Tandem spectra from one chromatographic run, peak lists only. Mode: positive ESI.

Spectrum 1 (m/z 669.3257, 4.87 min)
122.0595 2
355.1419 10
357.1356 100
358.1392 20
359.1353 6
375.1468 3

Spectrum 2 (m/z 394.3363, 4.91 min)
134.0610 14
173.0669 2
197.1057 2
224.1322 2
241.1368 3
253.1375 9
267.1555 2
268.1632 45
269.1672 9
270.1712 2
322.2411 9
323.2455 5
357.1355 5
394.3371 100

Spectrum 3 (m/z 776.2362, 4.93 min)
167.0251 11
223.0405 32
225.0199 14
284.9925 26
299.0458 51
300.0461 14
355.0577 100
356.0588 32
357.0551 19
359.0166 46
360.0173 13
371.0901 29
372.0909 10
429.0807 21

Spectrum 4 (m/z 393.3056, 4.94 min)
109.0603 4
171.0870 4
183.0877 6
197.1068 6
215.1184 5
224.1337 7
227.1196 4
241.1345 4
253.1381 25
254.1434 5
267.1544 7
268.1630 100
269.1673 27
393.3052 43

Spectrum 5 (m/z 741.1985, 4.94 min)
149.0117 17
167.0252 47
225.0192 22
239.0734 32
281.0329 9
284.9932 8
299.0455 100
300.0465 27
301.0435 16
344.9632 18
355.0571 16
359.0170 53
360.0165 17
415.0297 22

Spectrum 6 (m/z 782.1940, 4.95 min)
167.0252 15
223.0394 19
299.0461 27
300.0468 20
301.0434 29
355.0577 35
356.0575 36
357.0561 51
358.0567 25
359.0174 18
360.0185 20
361.0152 28
373.0869 15
782.1912 100

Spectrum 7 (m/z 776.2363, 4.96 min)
167.0253 16
223.0406 38
225.0221 13
284.9937 24
299.0472 60
300.0458 15
355.0586 100
356.0580 38
357.0560 17
359.0162 50
360.0169 16
371.0898 24
429.0822 21
430.0824 12

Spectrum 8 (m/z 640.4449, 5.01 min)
117.0497 2
123.0060 5
173.1248 7
193.0523 2
231.1708 2
293.1274 3
295.0971 3
349.1870 3
371.1514 10
372.1485 4
383.1696 2
603.4048 2
638.4146 2
640.4448 100

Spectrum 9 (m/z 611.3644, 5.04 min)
123.0433 6
124.0488 7
151.0784 8
159.0873 7
181.0536 7
443.1736 32
444.1723 16
499.2353 100
500.2346 35
501.2379 14
555.3020 19
556.3085 6
558.0159 6
609.3397 18

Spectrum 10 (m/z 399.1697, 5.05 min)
95.0425 1
119.0457 2
123.0040 2
123.0411 4
124.0480 2
131.0140 2
142.9044 24
148.0448 4
160.9146 1
237.0920 1
319.2060 8
357.1301 2
379.3047 2
399.1693 100

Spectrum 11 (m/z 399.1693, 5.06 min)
98.0321 2
121.0616 2
123.0063 2
137.0615 3
139.0407 2
142.9045 32
144.9005 2
148.0419 15
149.0459 2
153.0221 2
237.0877 2
319.2068 6
357.1380 2
399.1690 100

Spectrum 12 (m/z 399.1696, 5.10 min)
69.0206 4
123.0419 8
137.0622 5
139.0389 3
142.9048 36
151.0806 4
173.0685 3
191.1559 4
207.0769 3
267.1013 3
319.2054 8
379.3048 3
396.3279 5
399.1711 100

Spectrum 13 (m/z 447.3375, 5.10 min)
102.0860 4
113.0182 3
121.0648 6
123.0472 7
124.0486 4
137.0625 5
139.0433 4
148.9905 73
149.9938 6
297.2273 6
321.1883 12
361.0184 4
445.3111 5
447.3369 100

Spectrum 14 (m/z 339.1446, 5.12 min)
93.0245 7
109.0241 9
121.0639 8
123.0429 23
124.0483 8
135.0811 14
137.0605 7
142.9040 100
151.0787 7
160.9207 8
165.0633 7
177.0959 7
256.2419 9
339.1457 27

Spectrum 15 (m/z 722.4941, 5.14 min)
371.1457 7
399.1700 10
439.1938 17
440.1999 7
495.2602 79
496.2640 34
551.3271 100
552.3292 34
553.3279 8
607.3887 99
608.3942 27
663.4545 49
664.4568 14
685.4385 14

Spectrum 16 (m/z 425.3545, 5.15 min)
71.0359 10
81.0246 45
85.0561 19
109.0246 52
123.0449 7
124.0507 10
127.0385 44
128.0424 3
155.0383 100
156.0414 9
173.0537 4
341.2538 12
342.2588 8
343.2576 4

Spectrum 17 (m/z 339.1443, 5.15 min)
87.0006 10
93.0273 8
109.0591 7
114.0577 9
119.0468 10
121.0640 8
123.0410 16
123.0810 8
137.0592 9
142.9053 100
149.1015 8
160.9183 7
256.2482 6
339.1449 53

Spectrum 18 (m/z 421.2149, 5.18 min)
81.0241 4
124.0493 3
127.0384 3
155.0386 10
339.1439 2
341.2527 100
342.2560 24
343.2559 3

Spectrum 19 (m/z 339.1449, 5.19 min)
97.0205 5
103.0338 5
111.0029 8
121.0623 7
123.0436 7
135.0812 10
137.0606 6
142.9044 100
144.9025 6
147.0878 5
163.0454 6
256.2477 9
296.3134 6
339.1449 24

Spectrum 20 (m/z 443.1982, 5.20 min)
95.0432 2
113.0196 3
123.0427 2
124.0519 3
133.0639 2
137.0237 2
139.0384 2
142.9038 17
160.9185 2
179.0761 2
323.2399 2
363.2391 7
364.2385 2
443.1985 100

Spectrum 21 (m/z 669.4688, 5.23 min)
111.0435 6
123.0414 6
167.0241 10
173.1258 12
299.0507 8
339.1438 14
355.0604 9
360.0131 6
371.1496 14
655.3162 7
656.3177 6
666.5763 7
667.3299 6
669.4689 100

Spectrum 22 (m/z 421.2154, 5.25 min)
81.0228 22
85.0202 6
85.0557 6
109.0263 27
121.0643 6
123.0433 15
124.0492 13
127.0396 11
133.0675 6
149.1006 8
155.0383 43
209.0558 6
341.2544 100
342.2593 11

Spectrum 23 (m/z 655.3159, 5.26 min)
174.9868 18
181.0005 24
227.0236 14
283.0883 17
313.1043 72
314.1111 18
369.1727 64
370.1696 15
487.1219 32
543.1863 78
544.1903 40
599.2513 100
600.2564 41
655.3192 96

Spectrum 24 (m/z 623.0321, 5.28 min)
289.9260 5
331.9413 9
351.9470 6
393.9611 18
413.9688 12
415.9640 13
455.9814 17
457.9765 5
475.9865 18
477.9836 33
540.0027 88
541.0070 9
558.0138 29
623.0317 100

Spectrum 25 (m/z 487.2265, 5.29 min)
111.0407 1
123.0429 3
124.0477 3
142.9037 8
183.0367 1
223.0733 1
265.0895 1
363.2456 1
367.2719 6
383.2686 1
407.2665 5
447.3430 2
485.2452 2
487.2256 100

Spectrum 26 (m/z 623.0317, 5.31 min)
289.9235 5
331.9403 10
351.9481 9
393.9607 19
413.9658 11
415.9643 13
455.9807 18
457.9773 5
475.9894 20
477.9845 34
540.0023 93
541.0040 11
558.0131 31
623.0314 100

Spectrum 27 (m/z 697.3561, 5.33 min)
123.0038 3
123.0434 7
137.0229 3
149.0989 3
195.0713 3
209.0516 6
295.0956 3
371.1507 100
372.1566 19
373.1501 6
389.1640 10
429.3112 6
695.4597 3
695.5098 4

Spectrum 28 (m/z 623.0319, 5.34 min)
331.9407 9
351.9487 6
353.9424 6
393.9596 20
413.9675 14
415.9648 13
429.3087 5
455.9808 17
475.9895 22
477.9835 35
540.0026 90
541.0038 13
558.0126 34
623.0312 100

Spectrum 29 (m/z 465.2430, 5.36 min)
124.0500 12
181.0526 7
193.0580 7
195.0696 4
221.0913 6
235.1081 7
237.0869 6
251.1026 4
385.1672 23
385.2804 100
386.2843 18
387.2854 5
463.2332 5
463.2661 7

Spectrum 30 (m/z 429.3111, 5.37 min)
109.0581 3
123.0018 6
124.0493 3
137.0634 4
179.0425 3
181.0520 3
195.0715 3
197.0546 3
209.0553 7
255.0998 4
385.1693 11
386.1718 9
427.3024 3
429.3112 100

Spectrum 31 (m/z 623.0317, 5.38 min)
289.9251 7
329.9460 5
331.9361 9
393.9610 18
413.9666 10
415.9631 18
455.9808 13
457.9734 5
475.9897 17
477.9844 38
540.0022 83
541.0078 10
558.0149 29
623.0310 100

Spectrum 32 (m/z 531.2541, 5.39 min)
123.0034 4
137.0224 3
173.0489 2
181.0589 5
251.0249 4
251.1029 3
267.0966 2
307.0952 7
363.1617 22
364.1665 3
411.2971 9
419.2257 3
451.2942 5
531.2546 100

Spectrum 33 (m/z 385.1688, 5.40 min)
95.0419 3
97.0223 3
119.0446 3
144.0178 3
169.0591 3
181.0526 4
183.0357 5
237.0841 8
242.9811 4
253.0838 4
295.1429 4
383.1932 4
383.3951 3
385.1682 100

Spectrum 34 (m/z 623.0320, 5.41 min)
331.9398 9
351.9495 9
393.9601 23
413.9688 13
415.9626 17
455.9812 19
475.9867 18
477.9828 33
540.0031 100
541.0036 14
558.0125 34
620.3121 17
621.3163 8
623.0328 98

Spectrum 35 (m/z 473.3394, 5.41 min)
123.0054 5
225.0875 4
237.0905 4
251.0274 41
252.0304 6
307.0940 45
308.0970 5
325.1057 5
363.1586 37
364.1613 9
385.1628 7
386.1726 4
471.3322 4
473.3394 100

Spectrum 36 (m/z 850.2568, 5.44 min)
223.0405 20
284.9918 19
299.0457 38
300.0470 12
355.0579 100
356.0587 36
357.0548 19
359.0168 37
360.0175 14
371.0895 35
372.0904 14
373.0780 11
429.0814 24
430.0817 11

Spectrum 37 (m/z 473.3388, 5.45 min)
123.0050 5
147.0833 8
153.0227 3
209.0530 7
251.0262 70
252.0294 5
307.0936 100
308.0987 10
363.1599 82
364.1640 10
385.1646 4
386.1713 5
471.3201 12
473.3391 75

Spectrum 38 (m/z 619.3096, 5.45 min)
289.9247 5
351.9481 10
393.9578 15
413.9679 14
415.9662 13
455.9779 19
457.9758 8
475.9896 21
477.9842 38
499.3568 6
540.0029 100
541.0037 11
558.0138 33
619.3099 90

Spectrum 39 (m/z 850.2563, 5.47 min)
167.0247 11
223.0398 20
284.9910 20
299.0459 45
300.0475 12
355.0581 100
356.0588 41
357.0551 17
359.0161 39
360.0173 13
371.0900 27
373.0723 11
429.0805 25
430.0809 10

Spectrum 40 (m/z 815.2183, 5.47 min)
149.0133 13
167.0265 37
225.0202 29
239.0734 58
284.9940 26
299.0462 75
300.0474 19
301.0427 14
355.0585 100
356.0607 20
357.0558 21
359.0168 24
415.0259 18
737.5049 19

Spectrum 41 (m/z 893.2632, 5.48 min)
167.0246 20
223.0402 14
239.0721 16
284.9915 16
299.0462 50
300.0489 12
355.0568 100
356.0591 40
357.0586 23
359.0170 39
371.0929 19
373.0807 12
415.0243 13
429.0790 28

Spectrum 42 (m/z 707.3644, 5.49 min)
133.0498 2
197.0553 2
311.1317 1
347.1683 2
371.1501 2
385.1672 6
495.2610 2
551.3288 2
587.4089 2
605.4288 1
607.4177 3
705.3792 4
705.5137 1
707.3648 100

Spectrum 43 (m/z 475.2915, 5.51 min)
123.0014 4
123.0450 6
124.0522 3
155.0750 4
235.1097 4
251.0265 100
252.0255 5
307.0938 65
308.0962 21
363.1610 73
364.1612 18
419.2246 5
473.3413 31
475.2979 6

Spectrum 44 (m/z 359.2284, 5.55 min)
87.9774 13
101.0190 4
111.0402 5
115.0427 4
123.0425 7
153.0582 4
165.0970 4
169.0566 3
177.0653 6
181.0547 6
281.2305 4
357.1498 3
357.2349 4
359.2267 100

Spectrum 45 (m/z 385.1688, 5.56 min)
121.0636 3
123.0418 4
124.0508 3
137.0590 4
142.9047 60
160.9168 7
209.0559 3
255.0991 4
303.2096 5
304.2166 4
382.3937 6
383.1738 91
383.4010 3
385.1689 100

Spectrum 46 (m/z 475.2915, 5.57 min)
99.0029 5
123.0033 6
139.0413 5
165.0213 6
173.0497 5
174.9948 10
251.0266 98
252.0278 7
307.0928 100
308.0945 8
363.1599 73
364.1648 27
419.2207 10
473.3372 14

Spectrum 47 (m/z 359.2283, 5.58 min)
87.9765 13
97.0232 3
121.0625 5
123.0791 4
137.0591 5
139.0437 5
152.0591 4
185.1032 3
235.1094 4
316.9133 7
318.9174 4
357.2406 5
359.2295 100

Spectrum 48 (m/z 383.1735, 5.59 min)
105.0300 2
109.0246 2
121.0620 1
124.0497 2
129.0326 2
137.0233 3
142.9053 72
160.9186 6
179.0369 2
179.0757 2
255.1007 2
303.2088 4
383.1734 100

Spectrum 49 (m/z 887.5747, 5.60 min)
531.2401 13
532.2399 4
549.2492 11
559.2312 14
591.2596 100
592.2635 30
593.2637 8
607.2499 5
608.2601 13
609.2691 52
610.2715 16
611.2745 4
869.5663 10
887.5688 16

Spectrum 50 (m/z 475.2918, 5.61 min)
122.0586 5
123.0048 6
174.9950 7
193.0568 5
197.0505 7
251.0274 98
252.0307 5
307.0925 100
308.0984 12
345.1922 5
363.1621 79
364.1661 11
365.1693 5
473.3444 20

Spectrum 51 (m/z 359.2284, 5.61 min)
87.9771 11
97.0230 4
113.0203 4
125.0598 4
133.0714 5
147.0459 4
147.0802 4
167.0381 4
169.0564 5
175.0850 4
245.0996 4
281.1551 4
281.2278 4
359.2300 100

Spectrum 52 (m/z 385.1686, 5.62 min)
98.9438 2
123.0029 2
123.0447 5
124.0498 2
137.0607 2
142.9047 39
144.9041 2
160.9155 5
197.0518 3
253.0816 2
255.0982 2
303.2112 5
383.1729 60
385.1691 100

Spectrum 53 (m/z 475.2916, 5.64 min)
93.0289 4
123.0040 4
123.0427 11
195.0745 4
251.0267 93
252.0301 12
267.1039 4
307.0934 100
308.0979 18
325.1065 4
363.1591 66
364.1638 11
419.2272 9
473.3408 11

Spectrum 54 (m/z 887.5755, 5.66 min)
531.2363 12
548.2333 4
549.2428 8
559.2277 6
590.2540 5
591.2590 100
592.2639 33
593.2652 8
608.2601 11
609.2731 38
610.2736 18
611.2776 5
869.5677 7
887.5777 17

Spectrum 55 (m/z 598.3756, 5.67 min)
122.0588 20
123.0037 4
124.0499 100
125.0525 5
127.0847 3
137.0238 3
181.0564 3
363.1564 4
385.1696 4
419.2241 3
595.3807 3

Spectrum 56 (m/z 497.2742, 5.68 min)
113.0233 4
123.0048 4
123.0415 4
137.0219 9
181.0587 5
195.0742 5
209.0523 7
237.0887 7
251.1147 4
267.0987 4
295.1359 4
441.2094 27
442.2151 10
497.2744 100

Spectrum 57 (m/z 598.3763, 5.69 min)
122.0588 22
123.0064 2
123.0605 3
124.0500 100
125.0523 7
181.0553 2
195.0712 3
237.0862 3
295.1339 2
307.0930 3
325.1449 2
363.1581 6
364.1659 3
595.3698 2

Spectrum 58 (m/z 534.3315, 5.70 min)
179.0385 2
251.0276 27
252.0348 3
282.2617 4
307.0929 52
308.0992 9
363.1613 100
364.1622 20
419.2268 26
420.2296 4
441.2094 3
475.2952 4
497.2733 16
531.3839 3

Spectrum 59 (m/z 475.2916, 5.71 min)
147.0840 4
251.0261 100
251.1053 3
252.0299 14
269.0413 3
307.0946 100
308.0971 18
309.0993 3
363.1607 68
364.1654 18
365.1707 2
419.2229 7
473.3399 7
473.3864 2

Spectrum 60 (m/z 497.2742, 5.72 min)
123.0040 6
137.0215 5
156.1042 4
163.0438 5
193.0550 4
195.0701 7
237.0873 8
251.0694 5
253.0851 5
263.1064 4
441.2087 38
442.2173 9
495.2398 7
497.2765 100

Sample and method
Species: Pseudo-nitzschia multistriata
Acquired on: impact HD
Material: culture supernatant (exometabolome)
Extract: methanol; C18 solid phase extraction
Project: Pseudo-nitzschia multistriata
Repository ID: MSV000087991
